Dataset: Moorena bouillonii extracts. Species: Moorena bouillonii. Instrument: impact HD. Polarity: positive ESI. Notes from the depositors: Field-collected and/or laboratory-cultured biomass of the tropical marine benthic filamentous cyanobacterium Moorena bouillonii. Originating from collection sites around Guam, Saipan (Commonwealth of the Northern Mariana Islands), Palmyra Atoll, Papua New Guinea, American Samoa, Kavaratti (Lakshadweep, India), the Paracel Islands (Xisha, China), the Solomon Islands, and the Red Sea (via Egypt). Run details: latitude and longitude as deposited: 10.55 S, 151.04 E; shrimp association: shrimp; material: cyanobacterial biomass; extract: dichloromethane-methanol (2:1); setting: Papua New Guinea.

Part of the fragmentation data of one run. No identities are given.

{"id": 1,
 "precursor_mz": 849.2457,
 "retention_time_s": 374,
 "masses": [549.283,550.288,593.276,594.279,622.314,635.288,636.291,681.329,682.334,683.336,765.218,807.228,845.523,846.526],
 "heights": [13,5,33,13,5,18,8,100,47,10,13,7,9,11]}

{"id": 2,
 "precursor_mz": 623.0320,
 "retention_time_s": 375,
 "masses": [289.930,331.945,351.951,393.963,413.971,415.966,455.982,457.978,475.990,477.985,540.004,541.007,558.014,623.031],
 "heights": [6,12,9,20,12,12,18,5,19,36,86,10,28,100]}

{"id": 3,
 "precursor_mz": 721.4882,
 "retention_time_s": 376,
 "masses": [283.216,311.249,312.252,467.258,468.259,473.305,495.290,496.294,497.294,559.269,619.291,719.474,721.489],
 "heights": [1,3,1,10,2,1,18,5,1,1,1,8,100]}

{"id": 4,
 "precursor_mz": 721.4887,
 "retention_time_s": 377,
 "masses": [127.013,237.205,243.069,283.214,311.247,312.251,467.257,468.262,473.305,495.290,496.293,497.295,719.475,721.488],
 "heights": [1,1,1,1,2,1,9,3,1,16,5,1,4,100]}

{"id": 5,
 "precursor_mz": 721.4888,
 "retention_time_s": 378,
 "masses": [127.014,185.023,237.205,243.069,283.215,311.246,467.257,468.260,473.309,495.290,496.293,497.295,719.473,721.488],
 "heights": [1,1,1,1,2,2,10,3,1,19,5,1,1,100]}

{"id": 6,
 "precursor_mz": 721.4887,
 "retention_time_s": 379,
 "masses": [127.013,185.023,237.206,283.214,311.248,312.251,467.257,468.262,473.307,495.290,496.293,497.296,721.489],
 "heights": [1,1,1,2,3,1,9,3,1,18,5,1,100]}

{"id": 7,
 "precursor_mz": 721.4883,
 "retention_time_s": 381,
 "masses": [127.013,237.205,283.215,311.246,312.251,467.258,468.261,473.307,495.290,496.293,497.298,721.488],
 "heights": [1,1,2,3,1,10,2,1,18,5,1,100]}

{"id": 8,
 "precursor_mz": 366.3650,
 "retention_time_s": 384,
 "masses": [284.282,285.286,366.364],
 "heights": [100,18,34]}

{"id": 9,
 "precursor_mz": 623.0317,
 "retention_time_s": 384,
 "masses": [289.931,331.943,351.951,393.963,413.971,415.967,455.982,457.979,475.990,477.986,540.004,541.006,558.014,623.032],
 "heights": [6,11,7,22,12,12,17,6,21,32,89,10,29,100]}

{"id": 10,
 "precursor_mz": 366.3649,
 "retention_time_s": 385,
 "masses": [130.134,284.282,285.286,366.365],
 "heights": [9,100,17,83]}

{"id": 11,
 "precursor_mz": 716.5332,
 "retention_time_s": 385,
 "masses": [127.013,135.092,209.171,237.205,283.214,284.218,311.247,312.249,467.257,495.290,519.439,520.442,713.557,714.565],
 "heights": [6,5,6,11,92,15,100,24,43,90,48,24,7,5]}

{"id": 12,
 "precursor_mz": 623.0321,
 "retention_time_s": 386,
 "masses": [289.931,331.943,351.951,393.963,413.971,415.967,455.983,457.979,475.990,477.986,540.004,541.007,558.015,623.031],
 "heights": [6,13,9,23,14,14,18,7,22,36,94,10,30,100]}

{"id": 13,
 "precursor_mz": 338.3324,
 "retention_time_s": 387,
 "masses": [69.036,71.052,81.038,83.055,95.055,97.035,97.072,109.074,114.065,121.074,149.111,256.249,336.256,338.330],
 "heights": [15,19,21,23,18,18,24,20,23,38,22,100,17,33]}

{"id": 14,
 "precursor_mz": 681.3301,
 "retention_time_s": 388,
 "masses": [361.133,407.175,503.241,504.246,549.284,550.286,593.275,594.280,595.281,622.311,635.288,636.291,679.520,681.330],
 "heights": [7,9,14,6,28,12,100,49,13,5,18,11,6,64]}

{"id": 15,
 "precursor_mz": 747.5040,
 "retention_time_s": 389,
 "masses": [311.248,312.253,471.130,493.274,494.282,495.289,496.293,744.496,744.557,744.740,745.493,745.576,745.738,747.504],
 "heights": [5,2,2,10,2,15,4,2,3,2,7,3,2,100]}

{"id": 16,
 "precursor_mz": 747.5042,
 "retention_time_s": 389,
 "masses": [116.043,309.228,311.247,312.252,471.129,493.274,494.278,495.289,496.293,744.558,744.742,745.491,745.572,747.504],
 "heights": [1,1,7,2,1,7,2,15,4,2,1,4,3,100]}

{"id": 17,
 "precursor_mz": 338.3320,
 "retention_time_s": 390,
 "masses": [69.035,81.038,83.052,95.054,97.071,107.058,109.073,121.074,135.089,149.109,167.972,256.250,336.324,338.334],
 "heights": [25,19,24,34,39,22,16,21,19,31,38,100,37,52]}

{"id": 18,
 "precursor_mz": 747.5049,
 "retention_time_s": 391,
 "masses": [237.203,311.246,312.251,473.312,493.273,494.279,495.289,496.294,744.551,744.738,745.499,745.576,745.742,747.504],
 "heights": [1,6,2,1,8,2,15,4,1,1,2,1,1,100]}

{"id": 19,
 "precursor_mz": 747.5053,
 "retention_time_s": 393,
 "masses": [127.013,311.247,312.249,443.269,473.309,493.274,494.278,495.290,496.292,497.296,744.551,744.737,745.501,747.505],
 "heights": [1,4,2,1,1,10,2,17,4,1,1,1,4,100]}

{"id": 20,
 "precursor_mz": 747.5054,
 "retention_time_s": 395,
 "masses": [95.056,237.206,311.247,312.250,471.133,493.274,494.277,495.290,496.292,497.297,744.545,744.736,745.502,747.504],
 "heights": [1,2,6,2,1,9,2,18,6,1,1,1,2,100]}

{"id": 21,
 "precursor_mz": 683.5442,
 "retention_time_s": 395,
 "masses": [199.147,503.245,549.285,550.290,593.274,594.278,595.288,622.314,635.284,636.293,667.271,681.329,681.526,683.544],
 "heights": [2,3,4,3,21,9,2,2,4,2,2,14,3,100]}

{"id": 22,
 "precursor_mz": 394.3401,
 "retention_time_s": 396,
 "masses": [134.071,135.075,322.242,323.250,394.340],
 "heights": [15,2,3,3,100]}

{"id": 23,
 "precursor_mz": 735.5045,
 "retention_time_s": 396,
 "masses": [311.248,312.251,481.273,495.289,496.298,574.258,575.260,602.253,635.286,652.292,653.297,732.571,733.563,735.504],
 "heights": [6,4,9,14,4,7,3,3,5,6,6,5,3,100]}

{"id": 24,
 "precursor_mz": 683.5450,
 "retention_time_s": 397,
 "masses": [199.150,503.241,549.283,550.285,593.276,594.282,595.283,622.312,635.289,636.290,680.454,681.329,681.529,683.545],
 "heights": [2,3,6,2,22,8,2,1,4,2,2,11,3,100]}

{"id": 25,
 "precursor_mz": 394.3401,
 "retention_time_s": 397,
 "masses": [134.072,135.075,322.243,323.249,324.255,394.340],
 "heights": [15,2,3,3,1,100]}

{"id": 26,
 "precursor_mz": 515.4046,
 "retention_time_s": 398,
 "masses": [193.101,194.104,237.093,515.405],
 "heights": [100,12,18,6]}

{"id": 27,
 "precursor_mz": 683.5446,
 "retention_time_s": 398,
 "masses": [199.150,503.238,549.284,550.288,593.274,594.283,622.304,635.286,636.290,680.465,681.330,681.477,681.526,683.544],
 "heights": [2,5,5,4,19,8,2,5,3,2,14,3,3,100]}

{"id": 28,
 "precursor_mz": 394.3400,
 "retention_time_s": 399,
 "masses": [134.071,135.075,322.242,323.250,324.254,394.340],
 "heights": [15,2,3,4,1,100]}

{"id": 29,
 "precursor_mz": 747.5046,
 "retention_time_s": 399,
 "masses": [237.205,311.247,312.250,473.306,493.273,494.277,495.289,496.293,497.297,747.504],
 "heights": [1,2,1,1,8,2,17,4,1,100]}

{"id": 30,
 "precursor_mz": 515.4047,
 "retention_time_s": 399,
 "masses": [193.101,194.104,237.093],
 "heights": [100,11,15]}

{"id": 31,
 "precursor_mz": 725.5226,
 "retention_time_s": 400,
 "masses": [135.091,217.177,235.191,237.207,309.231,310.234,311.247,312.251,545.454,546.457,563.463,637.305,722.602,723.606],
 "heights": [5,7,7,6,31,6,100,22,18,9,5,5,7,5]}

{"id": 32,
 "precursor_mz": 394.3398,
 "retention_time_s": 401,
 "masses": [134.072,135.075,322.243,323.249,324.253,394.340],
 "heights": [15,1,3,3,1,100]}

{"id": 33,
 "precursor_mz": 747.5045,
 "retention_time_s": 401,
 "masses": [309.231,311.247,312.250,473.307,493.274,494.278,495.289,496.293,497.296,747.504],
 "heights": [1,3,1,1,7,2,17,4,1,100]}

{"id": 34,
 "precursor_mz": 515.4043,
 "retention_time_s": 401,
 "masses": [193.101,194.104,237.094],
 "heights": [100,11,15]}

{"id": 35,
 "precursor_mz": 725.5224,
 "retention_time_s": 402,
 "masses": [135.092,217.179,235.190,237.205,309.231,310.234,311.247,312.250,545.455,546.458,563.468,639.263,722.602,723.503],
 "heights": [5,6,6,6,34,7,100,21,20,7,5,6,6,7]}

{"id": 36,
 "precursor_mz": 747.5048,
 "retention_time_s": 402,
 "masses": [237.205,311.247,312.251,473.305,493.273,494.277,495.290,496.292,497.295,747.504],
 "heights": [1,2,1,1,8,2,19,4,1,100]}

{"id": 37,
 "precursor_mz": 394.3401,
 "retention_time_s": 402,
 "masses": [134.072,135.075,322.242,323.250,324.254,394.340],
 "heights": [13,2,2,3,1,100]}

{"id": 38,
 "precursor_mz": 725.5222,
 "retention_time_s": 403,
 "masses": [217.178,235.190,237.206,309.232,310.235,311.247,312.251,545.454,546.457,563.464,639.260,722.605,723.503],
 "heights": [6,6,5,33,7,100,22,20,8,6,4,5,13]}

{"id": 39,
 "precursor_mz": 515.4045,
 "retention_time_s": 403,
 "masses": [193.100,194.104,237.094],
 "heights": [100,13,14]}

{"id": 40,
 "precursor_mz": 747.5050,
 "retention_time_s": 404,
 "masses": [237.207,309.232,311.247,312.251,473.306,493.274,494.277,495.289,496.293,497.296,747.504],
 "heights": [1,1,3,1,1,9,2,20,5,1,100]}

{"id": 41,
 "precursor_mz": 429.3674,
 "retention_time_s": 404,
 "masses": [137.071,149.073,163.090,165.069,166.073,175.091,177.071,191.087,201.108,205.104,219.121,233.137,429.367],
 "heights": [4,11,17,100,13,7,16,16,4,17,8,5,13]}

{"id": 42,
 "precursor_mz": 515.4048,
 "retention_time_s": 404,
 "masses": [193.101,194.104,235.078,237.094],
 "heights": [100,12,5,15]}

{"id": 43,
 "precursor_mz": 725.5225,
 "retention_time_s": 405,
 "masses": [217.178,235.190,237.205,309.231,310.234,311.247,312.250,495.288,545.454,546.457,563.464,639.268,722.603,723.503],
 "heights": [6,5,5,31,6,100,22,6,17,6,5,4,6,49]}

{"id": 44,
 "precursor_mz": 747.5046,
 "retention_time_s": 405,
 "masses": [237.206,311.247,312.250,473.309,493.274,494.278,495.289,496.293,497.296,547.470,747.504],
 "heights": [2,9,2,2,8,2,29,7,1,2,100]}

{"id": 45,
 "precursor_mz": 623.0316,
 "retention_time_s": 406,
 "masses": [289.931,331.944,351.952,393.963,413.970,415.967,455.983,457.978,475.990,477.985,540.004,541.008,558.015,623.032],
 "heights": [5,9,6,17,12,10,15,5,18,33,82,10,27,100]}

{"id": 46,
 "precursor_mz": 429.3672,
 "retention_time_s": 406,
 "masses": [137.071,149.073,163.089,165.069,166.073,175.091,177.071,177.107,187.092,191.087,205.104,219.121,233.137,429.367],
 "heights": [5,14,18,100,12,7,21,5,4,16,14,10,5,12]}

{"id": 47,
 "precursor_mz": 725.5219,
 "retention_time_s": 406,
 "masses": [237.205,309.231,311.247,312.251,469.274,495.290,545.454,546.457,547.470,639.265,722.604,723.504,723.608,725.511],
 "heights": [6,22,100,21,5,9,15,6,8,5,7,58,5,7]}

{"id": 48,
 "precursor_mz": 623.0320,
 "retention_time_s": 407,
 "masses": [289.931,331.944,351.951,393.963,413.970,415.966,455.982,457.979,475.989,477.986,540.004,541.007,558.015,623.031],
 "heights": [7,12,7,22,15,13,17,6,21,34,95,10,32,100]}

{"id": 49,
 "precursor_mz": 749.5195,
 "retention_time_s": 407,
 "masses": [311.248,493.274,495.289,496.293,747.505,749.519],
 "heights": [4,5,32,8,59,100]}

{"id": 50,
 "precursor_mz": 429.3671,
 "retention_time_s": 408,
 "masses": [137.072,149.073,163.090,165.069,166.073,175.092,177.071,187.091,191.088,201.109,205.103,206.106,219.121,429.366],
 "heights": [4,13,19,100,13,5,21,5,18,5,15,4,12,13]}

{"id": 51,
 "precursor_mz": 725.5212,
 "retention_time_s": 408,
 "masses": [135.092,237.205,309.231,311.247,312.250,469.273,495.290,545.455,547.471,722.602,723.504,723.604,725.512],
 "heights": [4,5,17,100,19,5,10,10,15,12,76,7,9]}

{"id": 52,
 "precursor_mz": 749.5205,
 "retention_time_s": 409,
 "masses": [237.206,311.247,312.251,473.307,493.274,495.289,496.293,497.297,747.504,749.520],
 "heights": [1,4,1,1,1,26,7,1,13,100]}

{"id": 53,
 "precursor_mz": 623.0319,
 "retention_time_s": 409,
 "masses": [289.931,331.944,351.951,393.964,413.970,415.966,455.983,457.979,475.991,477.985,540.004,541.007,558.016,623.032],
 "heights": [6,11,8,18,13,12,17,5,19,35,89,10,29,100]}

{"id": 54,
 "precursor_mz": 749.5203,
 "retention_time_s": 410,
 "masses": [237.206,311.247,312.249,473.307,495.290,496.293,497.297,747.506,749.520],
 "heights": [1,4,1,1,26,8,1,1,100]}

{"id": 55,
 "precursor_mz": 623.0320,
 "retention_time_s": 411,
 "masses": [289.931,331.944,351.951,393.963,413.971,415.966,455.983,457.978,475.990,477.985,540.004,541.006,558.015,623.032],
 "heights": [5,10,7,20,12,11,17,6,19,34,87,8,29,100]}

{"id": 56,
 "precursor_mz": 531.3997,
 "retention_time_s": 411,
 "masses": [191.085,192.088,199.150,209.097,253.090,529.453,531.393],
 "heights": [100,13,9,18,19,9,6]}

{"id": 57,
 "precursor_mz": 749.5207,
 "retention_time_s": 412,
 "masses": [237.206,311.246,312.250,473.307,495.290,496.293,497.296,749.520],
 "heights": [2,4,1,1,26,7,2,100]}

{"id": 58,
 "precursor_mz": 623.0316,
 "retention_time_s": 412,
 "masses": [289.931,331.944,351.951,393.964,413.971,415.967,455.982,457.979,475.989,477.985,540.004,541.006,558.015,623.031],
 "heights": [6,9,7,18,13,10,16,5,19,31,84,8,28,100]}

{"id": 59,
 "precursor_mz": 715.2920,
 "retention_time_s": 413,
 "masses": [537.203,583.245,584.248,585.244,609.225,627.238,628.241,629.237,630.237,656.276,669.248,670.252,671.246,715.290],
 "heights": [23,40,17,13,11,100,44,37,13,9,56,25,24,58]}

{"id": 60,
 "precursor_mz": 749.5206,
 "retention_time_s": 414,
 "masses": [237.206,311.248,312.251,473.306,495.290,496.293,497.297,749.520],
 "heights": [1,4,1,1,26,7,1,100]}

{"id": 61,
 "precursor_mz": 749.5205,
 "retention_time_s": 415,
 "masses": [237.205,311.247,312.251,473.307,495.290,496.293,497.297,749.520],
 "heights": [1,4,1,1,27,7,2,100]}

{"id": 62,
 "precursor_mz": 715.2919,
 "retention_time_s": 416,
 "masses": [537.205,583.246,584.248,585.245,627.238,628.241,629.237,656.277,669.249,670.251,671.248,712.544,713.552,715.292],
 "heights": [18,39,14,14,100,43,36,13,52,25,21,14,14,57]}

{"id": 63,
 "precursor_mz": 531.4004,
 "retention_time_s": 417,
 "masses": [191.085,192.088,209.097,253.091,529.408,529.455,531.397],
 "heights": [100,13,13,14,5,11,8]}

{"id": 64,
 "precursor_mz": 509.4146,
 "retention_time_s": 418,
 "masses": [69.037,95.056,105.042,121.073,133.077,137.078,191.162,193.140,283.253,506.392,507.311,507.402,507.433,509.415],
 "heights": [1,2,1,1,1,1,1,1,1,1,1,2,2,100]}

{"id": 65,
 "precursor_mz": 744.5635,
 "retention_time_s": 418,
 "masses": [121.075,219.194,237.206,311.247,312.251,473.307,495.290,496.294,547.469,548.475,741.589,742.587],
 "heights": [4,5,7,100,21,6,72,5,24,10,15,7]}

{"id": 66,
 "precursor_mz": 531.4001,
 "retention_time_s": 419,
 "masses": [95.055,185.113,191.085,192.089,209.096,253.090,529.419,529.458,531.394],
 "heights": [5,4,100,8,13,7,12,25,11]}

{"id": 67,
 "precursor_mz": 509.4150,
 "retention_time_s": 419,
 "masses": [71.014,121.074,123.014,123.091,135.092,151.124,175.130,433.395,506.389,507.291,507.338,507.396,507.431,509.414],
 "heights": [1,1,1,1,1,1,1,1,2,1,1,2,3,100]}

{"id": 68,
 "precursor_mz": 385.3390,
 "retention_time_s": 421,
 "masses": [95.055,97.035,107.057,109.037,110.040,123.053,145.077,147.094,149.109,161.110,163.089,175.129,383.323,385.338],
 "heights": [13,69,8,100,9,19,7,8,8,9,11,8,12,47]}

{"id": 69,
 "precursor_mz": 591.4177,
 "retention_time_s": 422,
 "masses": [210.131,311.098,313.265,485.337,486.339,499.350,500.354,503.241,565.283,588.442,588.502,589.402,589.440,591.417],
 "heights": [2,3,2,4,2,8,3,1,2,1,2,7,5,100]}

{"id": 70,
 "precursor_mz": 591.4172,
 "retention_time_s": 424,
 "masses": [95.058,210.132,311.102,313.263,361.226,393.272,485.335,486.343,499.350,500.356,565.280,588.472,589.402,591.416],
 "heights": [1,2,2,1,1,1,5,2,7,4,2,1,12,100]}

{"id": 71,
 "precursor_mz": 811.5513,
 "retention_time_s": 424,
 "masses": [275.148,511.337,512.340,513.347,593.274,635.286,681.330,682.329,811.553],
 "heights": [13,100,30,11,7,5,22,11,90]}

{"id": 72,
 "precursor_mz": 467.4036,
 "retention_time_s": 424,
 "masses": [109.073,123.090,226.201,310.300,465.214,465.388,467.402],
 "heights": [1,1,1,1,1,10,100]}

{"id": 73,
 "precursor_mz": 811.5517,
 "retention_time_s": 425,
 "masses": [275.149,511.336,512.340,513.347,593.276,635.290,681.329,682.332,811.553],
 "heights": [16,100,31,10,7,4,16,8,77]}

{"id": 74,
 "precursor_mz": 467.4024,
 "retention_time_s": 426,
 "masses": [465.384,467.403],
 "heights": [11,100]}

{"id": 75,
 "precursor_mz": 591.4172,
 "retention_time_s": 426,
 "masses": [210.131,313.262,317.137,333.192,361.227,485.334,499.352,503.246,565.280,566.283,588.452,588.498,589.401,591.417],
 "heights": [9,5,5,5,9,6,6,5,4,3,5,8,40,100]}

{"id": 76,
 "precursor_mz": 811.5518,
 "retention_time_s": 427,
 "masses": [275.149,511.337,512.340,513.347,681.333,811.552],
 "heights": [14,100,29,6,8,75]}

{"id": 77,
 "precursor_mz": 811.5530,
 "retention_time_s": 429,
 "masses": [275.150,511.336,512.341,513.348,681.325,808.618,811.552],
 "heights": [20,100,35,5,4,5,66]}

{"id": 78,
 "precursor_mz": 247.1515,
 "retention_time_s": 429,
 "masses": [107.032,124.061,148.062,165.092],
 "heights": [9,100,21,12]}

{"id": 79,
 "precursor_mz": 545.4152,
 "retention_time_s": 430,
 "masses": [191.085,192.090,209.097,267.109,319.213,542.561,543.436,543.470,545.415],
 "heights": [100,8,5,4,8,4,7,13,14]}

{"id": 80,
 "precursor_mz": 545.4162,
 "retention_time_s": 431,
 "masses": [191.085,192.088,319.214,543.473,545.415],
 "heights": [100,13,7,9,13]}

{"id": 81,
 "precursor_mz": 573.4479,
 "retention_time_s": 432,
 "masses": [121.075,159.094,295.175,317.201,319.214,320.218,570.484,570.595,571.436,571.602,573.448],
 "heights": [2,2,3,2,52,11,4,6,13,3,100]}

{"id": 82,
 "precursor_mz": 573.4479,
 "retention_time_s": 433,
 "masses": [205.142,295.175,319.214,320.217,570.473,570.594,571.435,571.604,573.448],
 "heights": [2,3,58,13,3,5,15,3,100]}

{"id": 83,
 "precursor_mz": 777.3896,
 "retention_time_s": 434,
 "masses": [590.251,591.260,595.257,609.276,637.301,638.306,650.274,651.279,696.318,697.320,698.323,773.621,774.614,775.538],
 "heights": [11,11,18,16,94,36,48,31,100,64,18,13,17,47]}

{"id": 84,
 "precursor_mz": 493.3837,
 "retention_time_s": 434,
 "masses": [97.070,109.073,121.075,135.092,137.107,269.123,318.782,366.365,381.253,382.261,475.452,476.450,491.401,493.383],
 "heights": [5,6,6,8,4,24,5,9,98,13,21,16,6,100]}

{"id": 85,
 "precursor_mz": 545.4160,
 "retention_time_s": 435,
 "masses": [191.085,192.088,267.105,543.473,545.415],
 "heights": [100,12,4,6,11]}

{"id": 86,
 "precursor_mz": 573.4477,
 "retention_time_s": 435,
 "masses": [159.096,295.175,319.214,320.218,321.222,570.483,570.593,571.438,571.594,573.447],
 "heights": [2,3,53,11,2,4,6,13,5,100]}

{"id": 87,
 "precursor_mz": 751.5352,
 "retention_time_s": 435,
 "masses": [203.035,239.222,311.249,313.267,473.305,495.289,496.290,497.305,498.309,627.609,748.509,748.688,749.518,751.535],
 "heights": [1,1,3,1,1,12,4,11,3,1,2,1,7,100]}

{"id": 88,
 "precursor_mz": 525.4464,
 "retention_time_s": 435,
 "masses": [270.227,522.594,523.465,525.446],
 "heights": [2,1,21,100]}

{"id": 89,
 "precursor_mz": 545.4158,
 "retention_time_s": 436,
 "masses": [191.085,192.088,543.472,545.414],
 "heights": [100,11,10,11]}

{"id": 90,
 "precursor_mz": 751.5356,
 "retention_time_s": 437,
 "masses": [121.074,237.206,311.249,313.265,475.326,495.290,496.293,497.305,498.309,499.316,748.524,748.691,749.520,751.536],
 "heights": [1,1,2,2,1,14,3,9,3,1,1,1,5,100]}

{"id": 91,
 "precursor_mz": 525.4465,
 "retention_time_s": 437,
 "masses": [523.434,523.466,525.446],
 "heights": [10,16,100]}
